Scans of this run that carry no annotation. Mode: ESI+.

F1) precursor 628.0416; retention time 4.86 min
msms <- data.frame(mz = c(70.0680, 86.0990, 118.0888, 136.0788, 137.0818, 169.1373, 181.1013, 182.1041, 183.1533, 190.1270, 197.1329, 211.1483, 230.1181, 231.1757, 258.0840, 258.1135, 264.1398, 275.1095, 280.1710, 292.1363, 293.1393, 310.2200, 421.1817, 422.1855, 510.8152, 598.8373, 599.3412, 617.3073),
  y = c(94, 303, 94, 999, 109, 272, 568, 55, 133, 112, 212, 90, 56, 412, 57, 135, 116, 163, 57, 823, 140, 81, 400, 112, 95, 67, 54, 98))

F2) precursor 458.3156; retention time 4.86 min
msms <- data.frame(mz = c(70.0681, 86.0991, 110.0741, 132.1051, 166.0650, 178.1379, 183.1534, 211.1488, 223.1603, 233.1457, 234.1292, 251.1560, 252.1587, 261.1409, 279.1512, 324.2356, 364.2430, 365.2458, 376.2072, 377.2101),
  y = c(95, 86, 139, 72, 222, 64, 233, 170, 227, 54, 224, 999, 157, 105, 100, 57, 757, 166, 452, 102))

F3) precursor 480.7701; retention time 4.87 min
msms <- data.frame(mz = c(72.0837, 84.0468, 86.0989, 91.0574, 119.0515, 136.0787, 137.0830, 147.0470, 156.1392, 167.0848, 169.1371, 181.1025, 195.0841, 275.1115, 292.1354, 293.1369, 338.1433, 358.2014, 409.2150, 421.1826, 424.1992, 429.2349, 436.7281, 445.2505, 457.7381, 458.2436, 466.2546, 466.7501),
  y = c(69, 68, 100, 60, 104, 999, 133, 128, 45, 61, 79, 308, 49, 82, 240, 50, 81, 54, 63, 91, 50, 73, 77, 45, 73, 78, 76, 46))

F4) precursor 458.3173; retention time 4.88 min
msms <- data.frame(mz = c(70.0684, 86.0994, 110.0745, 132.1055, 138.0697, 166.0656, 178.1384, 183.1541, 211.1496, 223.1614, 233.1457, 234.1299, 251.1570, 252.1596, 261.1418, 279.1525, 324.2362, 346.2336, 364.2444, 365.2466, 376.2082, 377.2117),
  y = c(130, 116, 159, 73, 43, 253, 62, 235, 171, 243, 51, 226, 999, 147, 109, 100, 48, 46, 679, 157, 392, 88))

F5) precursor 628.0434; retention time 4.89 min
msms <- data.frame(mz = c(70.0682, 86.0995, 118.0879, 136.0791, 137.0818, 169.1379, 181.1021, 182.1041, 183.1530, 190.1281, 191.1295, 197.1339, 211.1504, 231.1759, 258.0834, 258.1137, 264.1413, 275.1105, 292.1364, 293.1415, 303.2142, 310.2211, 342.2480, 393.2364, 421.1836, 422.1853, 510.8161, 617.3074),
  y = c(143, 344, 79, 999, 96, 271, 493, 54, 188, 357, 61, 178, 106, 317, 67, 105, 96, 178, 651, 90, 95, 68, 56, 53, 302, 79, 79, 77))

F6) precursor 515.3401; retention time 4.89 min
msms <- data.frame(mz = c(70.0682, 86.0995, 110.0745, 132.1059, 183.1544, 200.1444, 211.1496, 223.1608, 233.1454, 245.1919, 251.1571, 279.1528, 288.1759, 330.1648, 342.2473, 347.1921, 348.1846, 365.2029, 366.2061, 374.2294, 392.2399, 393.2464, 450.2941, 461.2972, 462.2608, 478.2908, 479.2931, 489.2956),
  y = c(122, 90, 324, 60, 306, 72, 149, 110, 62, 68, 224, 56, 62, 53, 104, 267, 66, 999, 205, 52, 75, 86, 69, 68, 57, 580, 164, 120))

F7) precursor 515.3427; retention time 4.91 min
msms <- data.frame(mz = c(70.0686, 86.0998, 110.0750, 132.1062, 183.1544, 200.1455, 211.1506, 223.1625, 233.1469, 245.1943, 251.1582, 261.1426, 279.1541, 288.1781, 342.2491, 347.1937, 348.1833, 365.2053, 366.2071, 374.2307, 392.2417, 393.2484, 450.2988, 461.3011, 462.2641, 478.2930, 479.2957, 489.2971),
  y = c(160, 125, 380, 89, 341, 67, 168, 137, 75, 86, 216, 56, 55, 55, 104, 283, 80, 999, 217, 57, 68, 67, 80, 60, 56, 470, 133, 112))

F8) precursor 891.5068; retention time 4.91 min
msms <- data.frame(mz = c(197.1349, 199.1133, 227.1095, 230.1207, 249.1329, 296.2063, 298.1859, 326.1808, 331.1708, 342.1917, 395.2784, 397.2572, 430.2422, 455.2774, 475.2368, 476.2393, 496.3297, 527.2996, 583.3421, 584.3455, 608.3582, 626.3708, 627.3746, 707.4300, 708.4317, 725.4413, 726.4457, 809.4438),
  y = c(186, 214, 705, 375, 171, 417, 160, 443, 402, 182, 277, 161, 131, 225, 847, 205, 180, 159, 840, 300, 163, 419, 140, 410, 181, 999, 417, 157))

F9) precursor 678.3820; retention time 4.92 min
msms <- data.frame(mz = c(70.0683, 120.0844, 136.0802, 166.0916, 199.1137, 217.1395, 227.1097, 228.1125, 245.1350, 259.1636, 265.1627, 298.1849, 311.1882, 326.1810, 359.7164, 360.2195, 471.2398, 491.2655, 492.2668, 522.3339, 533.3062, 546.3042, 550.3314, 551.3347, 593.3757, 594.3770, 621.3700, 622.3718),
  y = c(96, 138, 105, 201, 373, 95, 999, 135, 88, 62, 256, 84, 58, 299, 159, 76, 69, 314, 81, 105, 61, 69, 162, 63, 141, 61, 662, 257))

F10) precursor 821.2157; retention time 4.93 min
msms <- data.frame(mz = c(120.0849, 147.0811, 166.0660, 183.1552, 195.1188, 211.1507, 223.1623, 234.1305, 244.1363, 245.1376, 251.1579, 252.1605, 278.1584, 296.1704, 341.1926, 342.1947, 364.2453, 365.2476, 367.2463, 395.2421, 526.2853),
  y = c(141, 72, 79, 43, 44, 60, 92, 79, 507, 80, 534, 79, 68, 69, 999, 162, 403, 84, 47, 93, 55))

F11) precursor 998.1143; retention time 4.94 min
msms <- data.frame(mz = c(101.0749, 136.0804, 211.1516, 231.1784, 249.1684, 258.1174, 277.1646, 292.1396, 405.2282, 406.2309, 421.1875, 441.3229, 506.2796, 534.2751, 535.2785, 615.8937, 730.4035, 730.9789, 731.4807, 843.4921, 844.4947, 882.5266, 883.0284, 883.5295, 939.0709, 939.5719, 940.0736, 998.1142),
  y = c(110, 100, 86, 82, 174, 258, 137, 89, 387, 92, 93, 206, 71, 406, 108, 73, 111, 145, 112, 149, 67, 151, 143, 81, 115, 117, 67, 999))

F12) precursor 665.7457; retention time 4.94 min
msms <- data.frame(mz = c(70.0691, 86.1002, 101.0750, 118.0910, 136.0803, 169.1397, 181.1031, 183.1559, 197.1357, 211.1517, 230.1214, 231.1786, 232.1816, 240.1054, 241.0913, 249.1684, 250.1719, 258.1174, 277.1650, 292.1400, 310.2239, 355.1752, 405.2280, 406.2315, 421.1862, 510.8219, 534.2751, 535.2793),
  y = c(191, 659, 369, 161, 989, 414, 116, 302, 290, 240, 267, 761, 120, 128, 156, 999, 169, 639, 463, 408, 152, 130, 663, 201, 246, 160, 505, 143))

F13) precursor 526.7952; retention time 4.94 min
msms <- data.frame(mz = c(70.0692, 72.0848, 120.0853, 121.0878, 141.1076, 166.0921, 169.1032, 199.1140, 217.1407, 218.1450, 219.1567, 220.1600, 227.1103, 228.1148, 245.1368, 246.1414, 247.1523, 248.1570, 265.1640, 296.1715, 298.1819, 316.1766, 318.1930, 326.1832, 374.1835, 415.2479, 471.2401, 473.2543),
  y = c(71, 62, 999, 86, 86, 349, 173, 197, 411, 70, 364, 55, 488, 50, 350, 51, 245, 49, 73, 47, 50, 114, 118, 115, 89, 83, 116, 44))

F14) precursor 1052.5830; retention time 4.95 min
msms <- data.frame(mz = c(120.0853, 217.1419, 227.1108, 245.1370, 247.1526, 316.1773, 318.1927, 326.1827, 327.1854, 415.2493, 471.2408, 473.2565, 491.2682, 492.2712, 534.3268, 562.3231, 563.3247, 570.3134, 638.3409, 735.3978, 736.4009, 737.4041, 788.4268, 806.4379, 807.4399, 887.4995, 888.5018, 1052.5824),
  y = c(62, 106, 251, 135, 86, 93, 101, 339, 63, 98, 145, 75, 999, 259, 91, 159, 62, 181, 64, 839, 366, 87, 77, 235, 112, 145, 71, 645))

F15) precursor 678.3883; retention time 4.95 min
msms <- data.frame(mz = c(70.0702, 86.1002, 120.0858, 136.0809, 137.0846, 166.0940, 169.1387, 199.1147, 217.1396, 227.1111, 249.1685, 250.1701, 258.1153, 265.1645, 277.1658, 292.1425, 326.1823, 341.1899, 359.7188, 405.2274, 491.2656, 550.3293, 563.9719, 593.3821, 621.3734, 622.3770, 651.8900, 678.3977),
  y = c(174, 286, 168, 999, 94, 148, 112, 411, 114, 669, 668, 112, 112, 92, 147, 131, 260, 102, 125, 120, 140, 120, 132, 114, 375, 170, 93, 221))

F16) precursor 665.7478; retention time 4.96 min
msms <- data.frame(mz = c(70.0692, 86.1009, 101.0756, 118.0901, 136.0811, 169.1402, 181.1050, 183.1567, 197.1362, 211.1526, 230.1227, 231.1794, 240.1076, 241.0916, 249.1693, 250.1729, 258.1188, 277.1649, 292.1414, 310.2261, 355.1769, 405.2305, 406.2332, 421.1888, 510.8239, 534.2772, 535.2802, 655.3943),
  y = c(194, 745, 318, 159, 999, 364, 114, 296, 281, 193, 262, 646, 129, 142, 851, 157, 574, 414, 478, 149, 121, 579, 137, 217, 138, 400, 134, 103))

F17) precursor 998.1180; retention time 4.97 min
msms <- data.frame(mz = c(101.0753, 136.0811, 211.1525, 230.1233, 231.1791, 249.1696, 258.1186, 277.1652, 292.1395, 314.1842, 405.2295, 406.2328, 421.1898, 441.3242, 506.2802, 534.2776, 535.2812, 730.4069, 730.9839, 731.4831, 843.4947, 882.5295, 883.0320, 883.5325, 939.0743, 939.5753, 940.0786, 998.1178),
  y = c(128, 119, 123, 82, 111, 245, 334, 186, 124, 126, 510, 120, 133, 284, 99, 511, 150, 148, 166, 113, 188, 162, 144, 83, 124, 118, 80, 999))

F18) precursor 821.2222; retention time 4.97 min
msms <- data.frame(mz = c(120.0857, 147.0822, 166.0678, 183.1570, 195.1204, 211.1523, 223.1642, 234.1333, 244.1387, 245.1407, 251.1599, 252.1617, 278.1616, 296.1729, 341.1956, 342.1988, 364.2491, 365.2526, 367.2485, 377.2322, 395.2465, 526.2905),
  y = c(158, 80, 92, 50, 45, 72, 100, 96, 502, 82, 532, 79, 71, 73, 999, 198, 434, 91, 49, 41, 80, 73))

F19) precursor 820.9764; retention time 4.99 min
msms <- data.frame(mz = c(120.0859, 147.0831, 166.0688, 183.1573, 205.1059, 211.1533, 223.1651, 234.1346, 244.1399, 245.1418, 251.1613, 252.1626, 278.1623, 292.1421, 296.1727, 324.2417, 341.1975, 342.2002, 364.2515, 365.2533, 367.2498, 395.2469, 472.2769, 526.2926, 574.3961),
  y = c(152, 74, 99, 55, 43, 85, 100, 105, 494, 87, 552, 75, 72, 87, 74, 42, 999, 191, 403, 89, 46, 88, 40, 60, 45))

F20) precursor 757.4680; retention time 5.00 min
msms <- data.frame(mz = c(70.0693, 86.1014, 110.0763, 136.0819, 169.1409, 183.1570, 187.1163, 211.1540, 230.1488, 231.1803, 244.1402, 248.1585, 277.2028, 292.1410, 305.1986, 307.2156, 317.1989, 325.2266, 335.2111, 341.1971, 353.2225, 421.1909, 468.2704, 498.2823, 608.3351, 711.4294, 725.3839, 755.3974),
  y = c(320, 506, 242, 243, 270, 527, 583, 449, 402, 999, 363, 199, 331, 227, 452, 645, 433, 248, 475, 736, 250, 235, 211, 279, 222, 315, 321, 416))

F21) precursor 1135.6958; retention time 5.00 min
msms <- data.frame(mz = c(231.1790, 305.1993, 307.2146, 317.1998, 335.2108, 341.1985, 353.2242, 371.2350, 421.1911, 441.3265, 442.3290, 498.2837, 626.3475, 725.3816, 726.3897, 737.3820, 755.3950, 756.3981, 1093.1726, 1093.6721, 1108.1786, 1108.6797, 1109.1825, 1109.6847, 1126.1876, 1126.6918, 1127.1912, 1135.7002),
  y = c(276, 354, 648, 554, 826, 352, 382, 277, 262, 871, 262, 381, 446, 641, 280, 320, 999, 398, 280, 324, 854, 998, 626, 325, 379, 471, 352, 440))

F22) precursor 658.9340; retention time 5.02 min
msms <- data.frame(mz = c(86.1033, 159.1030, 166.0723, 183.1615, 188.0836, 205.1117, 211.1588, 223.1707, 234.1398, 242.1664, 251.1676, 252.1701, 292.1494, 293.1534, 308.2181, 324.2513, 336.2394, 364.2601, 365.2624, 376.2247, 402.2060, 420.2181, 421.3105, 452.3182, 461.3193, 534.4016, 574.4113, 575.4131),
  y = c(108, 232, 131, 257, 698, 606, 404, 168, 166, 169, 999, 143, 741, 135, 116, 214, 191, 963, 213, 280, 196, 141, 208, 128, 114, 142, 617, 232))

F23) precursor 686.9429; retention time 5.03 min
msms <- data.frame(mz = c(70.0707, 86.1033, 110.0784, 156.1493, 157.1510, 183.1625, 184.1645, 187.1209, 211.1591, 215.1166, 223.1725, 231.1870, 245.2015, 251.1664, 319.2250, 342.2622, 343.2655, 344.1688, 347.2207, 458.2201, 459.7687, 475.2853, 564.8430, 565.3490, 571.3092, 604.3394, 605.3444, 680.3802),
  y = c(121, 194, 93, 999, 135, 468, 75, 375, 322, 155, 88, 201, 134, 87, 214, 490, 126, 78, 179, 138, 81, 188, 104, 107, 87, 219, 99, 108))

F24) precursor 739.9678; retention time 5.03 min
msms <- data.frame(mz = c(159.1035, 183.1623, 188.0836, 205.1115, 211.1585, 216.1128, 234.1398, 242.1665, 251.1671, 292.1494, 293.1520, 324.2508, 329.1870, 359.1954, 377.2093, 390.2536, 402.2051, 420.2168, 421.3098, 442.2772, 452.3179, 472.2885, 490.3008, 534.4024, 652.4247, 682.4392, 700.4504, 736.4756),
  y = c(155, 175, 571, 661, 277, 196, 206, 248, 146, 999, 180, 172, 154, 250, 196, 127, 272, 282, 149, 252, 161, 350, 234, 126, 152, 266, 172, 126))

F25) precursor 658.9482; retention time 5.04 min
msms <- data.frame(mz = c(86.1049, 159.1059, 166.0757, 183.1653, 188.0872, 205.1152, 211.1628, 223.1750, 234.1440, 242.1710, 251.1724, 252.1755, 292.1549, 293.1586, 308.2245, 324.2572, 336.2457, 364.2669, 365.2695, 376.2316, 402.2129, 420.2250, 421.3186, 452.3273, 461.3286, 534.4124, 574.4224, 575.4253),
  y = c(134, 219, 154, 262, 741, 617, 436, 167, 168, 147, 999, 148, 685, 119, 118, 235, 186, 956, 219, 264, 189, 109, 219, 124, 106, 135, 615, 225))

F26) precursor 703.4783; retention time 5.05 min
msms <- data.frame(mz = c(70.0731, 86.1049, 118.0966, 136.0876, 169.1482, 181.1130, 183.1649, 197.1459, 199.1980, 200.2015, 211.1630, 227.1958, 228.1983, 231.1904, 258.1313, 292.1551, 293.1576, 390.2732, 405.2508, 407.3004, 421.2091, 422.2117, 518.3420, 534.3022, 619.4001, 647.3978, 648.4008, 683.4598),
  y = c(159, 766, 129, 999, 262, 360, 291, 204, 846, 127, 211, 880, 154, 877, 333, 891, 139, 274, 177, 172, 547, 140, 247, 211, 128, 553, 210, 170))

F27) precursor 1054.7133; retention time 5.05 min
msms <- data.frame(mz = c(136.0877, 199.1982, 211.1627, 227.1954, 258.1310, 292.1551, 390.2734, 407.3016, 421.2094, 441.3464, 518.3438, 534.3031, 619.3998, 647.3976, 648.4010, 731.0175, 731.5184, 843.5363, 939.1208, 939.6213, 940.1232, 941.1182, 956.6288, 957.6322, 995.6672, 996.1694, 996.6695, 1054.7133),
  y = c(148, 117, 69, 225, 99, 228, 113, 70, 222, 211, 174, 125, 95, 462, 166, 86, 67, 93, 120, 126, 70, 68, 121, 64, 97, 102, 66, 999))

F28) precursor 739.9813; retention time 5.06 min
msms <- data.frame(mz = c(86.1048, 101.0801, 159.1057, 183.1645, 188.0871, 205.1152, 211.1631, 216.1178, 234.1452, 242.1708, 292.1546, 293.1587, 324.2565, 329.1954, 341.1934, 359.2050, 377.2158, 402.2110, 420.2251, 421.3173, 442.2867, 452.3268, 472.2980, 473.3013, 490.3095, 534.4117, 682.4520, 700.4620),
  y = c(197, 142, 194, 190, 489, 717, 302, 168, 177, 255, 999, 177, 212, 148, 147, 247, 172, 220, 284, 134, 195, 160, 329, 146, 243, 131, 230, 198))

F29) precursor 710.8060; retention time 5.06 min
msms <- data.frame(mz = c(70.0728, 86.1047, 110.0818, 136.0876, 159.1054, 169.1479, 181.1128, 183.1655, 188.0874, 199.1980, 200.2015, 205.1161, 211.1626, 227.1953, 231.1911, 242.1706, 251.1731, 258.1296, 292.1544, 324.2570, 347.2133, 365.2251, 393.2720, 402.2128, 421.2068, 450.3217, 478.3203, 688.4742),
  y = c(147, 667, 169, 745, 207, 136, 203, 278, 503, 905, 129, 500, 317, 544, 438, 165, 152, 138, 954, 167, 141, 999, 424, 224, 158, 157, 747, 538))

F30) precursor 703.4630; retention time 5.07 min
msms <- data.frame(mz = c(70.0713, 86.1028, 118.0941, 136.0847, 169.1442, 181.1093, 183.1609, 197.1416, 199.1936, 200.1965, 211.1580, 227.1907, 228.1932, 231.1852, 232.1894, 258.1246, 292.1490, 293.1502, 390.2644, 405.2415, 407.2928, 421.2000, 422.2018, 518.3320, 534.2898, 647.3824, 648.3866, 683.4443),
  y = c(155, 779, 148, 999, 257, 311, 285, 170, 786, 115, 183, 809, 124, 754, 123, 346, 790, 125, 247, 185, 123, 527, 108, 241, 165, 424, 178, 127))

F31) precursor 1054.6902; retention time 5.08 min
msms <- data.frame(mz = c(136.0846, 199.1935, 211.1579, 227.1902, 231.1853, 258.1252, 292.1484, 390.2648, 405.2411, 407.2914, 421.2002, 441.3365, 518.3320, 519.3311, 534.2911, 619.3862, 647.3832, 648.3866, 731.0013, 843.5178, 939.0997, 939.6002, 940.1009, 941.0974, 956.6088, 995.6450, 996.1454, 1054.6893),
  y = c(194, 138, 88, 280, 80, 140, 295, 150, 77, 81, 273, 257, 213, 71, 150, 122, 546, 209, 95, 107, 138, 135, 77, 68, 131, 102, 98, 999))

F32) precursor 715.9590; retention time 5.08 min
msms <- data.frame(mz = c(86.1029, 101.0779, 110.0788, 159.1013, 183.1611, 188.0831, 205.1115, 211.1585, 216.1119, 242.1663, 251.1681, 292.1484, 293.1513, 324.2493, 347.2047, 365.2177, 366.2205, 393.2621, 393.7635, 402.2037, 420.2151, 449.8076, 450.3112, 452.3177, 478.3096, 479.3121, 688.4598, 689.4618),
  y = c(108, 113, 178, 156, 172, 507, 568, 285, 108, 144, 193, 653, 119, 145, 179, 999, 198, 414, 213, 210, 137, 132, 162, 127, 735, 214, 579, 207))

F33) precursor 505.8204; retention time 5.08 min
msms <- data.frame(mz = c(84.0509, 86.1027, 101.0785, 129.0739, 130.0734, 131.1261, 132.1110, 159.1021, 170.0708, 183.1247, 187.0983, 197.1412, 204.1264, 225.1242, 225.1337, 242.1655, 269.1565, 270.1404, 287.1679, 297.1479, 298.1381, 315.1659, 316.1682, 338.2269, 355.2590, 425.2215, 426.2081, 466.2951),
  y = c(217, 847, 362, 235, 482, 268, 475, 999, 249, 201, 237, 907, 262, 134, 151, 696, 175, 446, 357, 133, 535, 538, 154, 439, 250, 163, 166, 312))

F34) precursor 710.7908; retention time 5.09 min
msms <- data.frame(mz = c(86.1032, 110.0795, 136.0845, 159.1034, 169.1425, 183.1617, 188.0831, 199.1934, 205.1096, 211.1593, 216.1101, 227.1180, 227.1898, 231.1844, 242.1671, 246.1412, 251.1649, 292.1487, 324.2468, 347.2066, 365.2185, 393.2648, 393.7650, 402.2017, 420.2149, 450.3113, 478.3103, 688.4598),
  y = c(395, 134, 539, 232, 128, 363, 597, 572, 530, 406, 130, 181, 291, 215, 216, 140, 149, 818, 134, 211, 999, 470, 126, 181, 126, 136, 789, 588))

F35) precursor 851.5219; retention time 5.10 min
msms <- data.frame(mz = c(86.1001, 169.1395, 183.1552, 197.1357, 211.1515, 231.1785, 324.2391, 338.1464, 339.1501, 409.2236, 410.2259, 437.2190, 438.2221, 441.3228, 442.3258, 550.3072, 551.3083, 607.3301, 615.8946, 630.8624, 631.3637, 679.3906, 679.8919, 711.4194, 730.9781, 731.4806, 735.9350, 736.4364),
  y = c(134, 543, 227, 122, 303, 569, 176, 492, 89, 554, 123, 999, 230, 422, 109, 431, 124, 198, 110, 164, 106, 119, 105, 119, 97, 96, 135, 125))

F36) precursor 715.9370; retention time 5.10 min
msms <- data.frame(mz = c(86.0996, 110.0773, 159.0979, 183.1576, 188.0780, 205.1049, 211.1503, 223.1630, 242.1582, 251.1590, 292.1400, 293.1440, 324.2369, 347.1911, 365.2058, 366.2073, 392.2453, 393.2509, 393.7538, 402.1939, 420.1994, 421.2958, 450.2994, 452.3056, 478.2937, 479.2978, 688.4378, 689.4442),
  y = c(167, 170, 308, 170, 503, 493, 374, 123, 151, 394, 724, 138, 111, 132, 999, 254, 106, 408, 247, 170, 154, 119, 185, 113, 642, 199, 458, 197))

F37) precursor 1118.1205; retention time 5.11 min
msms <- data.frame(mz = c(216.1053, 244.1373, 245.1393, 285.1294, 303.1415, 341.1942, 342.1970, 398.2173, 488.2682, 526.2885),
  y = c(210, 213, 41, 77, 100, 999, 168, 57, 60, 46))

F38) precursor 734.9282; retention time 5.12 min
msms <- data.frame(mz = c(70.0688, 120.0847, 166.0914, 199.1143, 217.1419, 227.1106, 228.1131, 245.1365, 253.1747, 265.1636, 298.1860, 326.1832, 327.1851, 367.7339, 400.2473, 416.2608, 416.7625, 471.2418, 473.2567, 491.2669, 492.2694, 564.3495, 602.8510, 603.3531, 635.4238, 663.4222, 664.4268, 706.4676),
  y = c(78, 119, 177, 380, 90, 999, 99, 103, 124, 277, 113, 423, 78, 80, 67, 156, 79, 92, 66, 401, 134, 82, 74, 106, 107, 193, 93, 98))

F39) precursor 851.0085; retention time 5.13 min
msms <- data.frame(mz = c(70.0680, 86.0992, 169.1372, 183.1530, 197.1326, 211.1488, 231.1753, 324.2354, 338.1420, 339.1449, 409.2173, 410.2210, 437.2130, 438.2160, 441.3169, 442.3202, 550.2997, 551.3026, 607.3226, 615.8857, 630.8540, 631.3552, 679.3826, 679.8835, 711.4089, 730.9695, 735.9247, 736.4256),
  y = c(90, 152, 559, 258, 131, 313, 540, 164, 565, 94, 586, 136, 999, 252, 385, 94, 372, 126, 167, 86, 135, 102, 105, 93, 123, 85, 118, 104))

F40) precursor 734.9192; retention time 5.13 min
msms <- data.frame(mz = c(70.0677, 120.0834, 166.0900, 199.1120, 217.1367, 227.1074, 228.1096, 245.1333, 253.1735, 265.1605, 298.1825, 326.1774, 367.7317, 416.2560, 416.7547, 417.2608, 471.2307, 473.2484, 491.2598, 492.2603, 564.3413, 602.8420, 603.3495, 635.4182, 663.4133, 664.4157, 706.4599, 707.4547),
  y = c(88, 92, 119, 369, 129, 999, 117, 160, 97, 255, 104, 360, 61, 141, 74, 54, 91, 63, 513, 119, 85, 115, 74, 83, 198, 77, 84, 65))

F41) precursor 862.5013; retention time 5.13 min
msms <- data.frame(mz = c(70.0680, 86.0994, 169.1373, 183.1535, 197.1328, 211.1487, 231.1755, 324.2361, 338.1433, 341.1903, 409.2180, 410.2188, 437.2131, 438.2180, 441.3170, 550.3002, 607.3221, 649.8259, 736.4265, 740.9011, 741.9576, 742.4630, 754.9005, 755.3978, 812.4651, 812.9677, 813.4646, 862.5012),
  y = c(18, 27, 58, 40, 19, 37, 72, 23, 62, 17, 66, 19, 119, 26, 47, 48, 19, 17, 16, 18, 37, 33, 28, 23, 55, 36, 17, 999))

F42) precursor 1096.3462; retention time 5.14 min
msms <- data.frame(mz = c(216.1021, 244.1348, 245.1363, 341.1893, 342.1931, 395.2367, 413.2125, 488.2620, 526.2815, 673.3527, 1096.3441),
  y = c(52, 206, 44, 999, 181, 52, 41, 53, 56, 40, 54))

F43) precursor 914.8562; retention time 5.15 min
msms <- data.frame(mz = c(197.1327, 199.1118, 226.1234, 227.1073, 249.1319, 296.2028, 326.1772, 340.1686, 342.1883, 425.2608, 453.2554, 455.2733, 472.3012, 475.2322, 476.2347, 537.3141, 540.2870, 545.8113, 583.3363, 584.3399, 635.3643, 636.3570, 638.3643, 653.3743, 654.3787, 809.4351, 834.4893, 908.5068),
  y = c(160, 197, 215, 764, 247, 206, 487, 458, 269, 159, 564, 353, 139, 999, 225, 140, 160, 141, 996, 360, 244, 169, 326, 880, 315, 179, 143, 185))

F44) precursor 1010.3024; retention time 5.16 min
msms <- data.frame(mz = c(120.0833, 159.1161, 187.1114, 226.1228, 231.1741, 295.1482, 296.1655, 323.1781, 341.1890, 382.2146, 392.2011, 393.2054, 395.2363, 410.2117, 411.2173, 475.2318, 491.2727, 492.2760, 509.2836, 526.2818, 543.3275, 571.2879, 640.3799, 641.3824, 673.3538, 708.3455, 821.4281, 909.1626),
  y = c(231, 107, 159, 90, 102, 162, 116, 383, 102, 99, 633, 133, 175, 312, 93, 95, 330, 96, 112, 162, 118, 102, 999, 309, 129, 157, 168, 110))

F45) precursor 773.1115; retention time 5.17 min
msms <- data.frame(mz = c(136.0792, 150.0625, 169.1353, 199.1124, 200.1438, 217.1379, 227.1077, 228.1376, 235.1488, 245.1331, 249.1324, 308.2024, 326.1794, 340.1697, 342.1897, 409.2557, 427.2782, 455.2756, 472.3024, 475.2309, 486.2761, 537.3151, 555.3462, 583.3361, 584.3370, 638.3660, 639.3679, 700.3752),
  y = c(295, 352, 165, 317, 719, 369, 798, 232, 324, 335, 265, 229, 339, 280, 393, 183, 161, 365, 178, 435, 175, 172, 162, 999, 314, 399, 165, 194))

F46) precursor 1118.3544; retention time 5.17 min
msms <- data.frame(mz = c(197.1322, 199.1113, 216.1017, 227.1075, 244.1345, 245.1344, 249.1312, 296.2026, 303.1356, 326.1775, 341.1894, 342.1907, 455.2749, 472.3028, 475.2321, 476.2344, 537.3131, 583.3365, 584.3405, 620.3510, 638.3629, 728.4053, 735.3878, 809.4374, 908.5058, 1032.6311, 1057.5615, 1058.5660),
  y = c(98, 83, 180, 302, 189, 69, 98, 107, 96, 240, 999, 270, 143, 75, 495, 121, 81, 536, 169, 72, 181, 74, 109, 72, 94, 90, 228, 107))

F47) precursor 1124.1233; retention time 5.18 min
msms <- data.frame(mz = c(197.1326, 199.1120, 200.1068, 227.1073, 249.1315, 296.2027, 308.2031, 326.1773, 342.1886, 455.2749, 472.3019, 475.2321, 476.2358, 537.3152, 555.3417, 583.3365, 584.3395, 620.3529, 629.3356, 638.3649, 639.3658, 728.4092, 735.3862, 809.4360, 908.5087, 1032.6290, 1057.5609, 1058.5647),
  y = c(144, 148, 121, 595, 182, 199, 111, 438, 204, 287, 139, 999, 231, 183, 122, 971, 323, 136, 112, 388, 140, 160, 137, 139, 166, 157, 421, 219))

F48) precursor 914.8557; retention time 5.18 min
msms <- data.frame(mz = c(197.1331, 199.1119, 226.1220, 227.1068, 249.1317, 296.2041, 326.1779, 340.1696, 342.1902, 425.2603, 453.2547, 455.2732, 472.3016, 475.2325, 476.2360, 537.3109, 540.2887, 555.3417, 583.3359, 584.3399, 635.3658, 636.3530, 638.3649, 639.3694, 653.3760, 654.3785, 809.4361, 834.4910),
  y = c(164, 215, 172, 783, 266, 224, 573, 469, 262, 177, 582, 401, 148, 917, 258, 151, 145, 140, 999, 360, 264, 154, 381, 140, 869, 339, 176, 188))

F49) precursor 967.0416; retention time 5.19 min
msms <- data.frame(mz = c(136.0789, 169.1373, 197.1325, 199.1114, 217.1387, 227.1074, 235.1491, 245.1346, 249.1323, 263.1436, 296.2028, 308.2028, 326.1778, 340.1688, 342.1887, 455.2729, 472.3020, 475.2329, 476.2353, 537.3143, 583.3348, 584.3395, 620.3543, 638.3642, 809.4356, 887.9843, 888.4869, 908.5090),
  y = c(253, 186, 287, 245, 260, 852, 316, 247, 244, 317, 285, 175, 470, 208, 308, 382, 171, 788, 185, 204, 999, 329, 189, 390, 239, 213, 260, 224))

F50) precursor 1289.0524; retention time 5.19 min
msms <- data.frame(mz = c(199.1121, 227.1071, 249.1314, 298.1843, 326.1780, 327.1796, 342.1886, 455.2752, 472.3013, 475.2322, 476.2358, 477.2336, 555.3400, 583.3369, 584.3389, 603.2960, 638.3644, 682.4087, 809.4375, 887.9852, 888.4882, 888.9862, 908.5085, 1032.6294, 1033.6320, 1057.5598, 1058.5629, 1059.5638),
  y = c(74, 322, 80, 45, 332, 63, 75, 138, 65, 999, 224, 76, 52, 544, 169, 80, 104, 57, 59, 126, 118, 49, 53, 123, 67, 257, 139, 62))

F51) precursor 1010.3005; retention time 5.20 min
msms <- data.frame(mz = c(120.0836, 159.1160, 187.1115, 212.1449, 226.1239, 231.1742, 278.1566, 295.1465, 296.1667, 323.1796, 367.2423, 392.2014, 393.2042, 395.2383, 410.2127, 491.2707, 492.2752, 509.2823, 526.2827, 543.3254, 640.3795, 641.3828, 673.3558, 708.3461, 787.4504, 821.4319, 909.1616, 909.4968),
  y = c(198, 102, 136, 128, 101, 105, 96, 154, 166, 436, 102, 636, 125, 195, 320, 321, 107, 103, 171, 162, 999, 361, 124, 183, 93, 148, 105, 111))

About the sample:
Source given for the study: food metagenome
Instrument: maXis
Study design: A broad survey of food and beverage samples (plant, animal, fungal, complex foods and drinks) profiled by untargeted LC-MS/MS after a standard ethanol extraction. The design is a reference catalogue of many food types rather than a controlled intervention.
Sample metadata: method: C18 reverse phase UHPLC, ESI positive, Bruker maXis impact HD; material: Sour_cream; setting: solid material, frozen; extract: ethanol-water (19:1)
Title: GFOP - Food - Beverage - Data set 1
Accession: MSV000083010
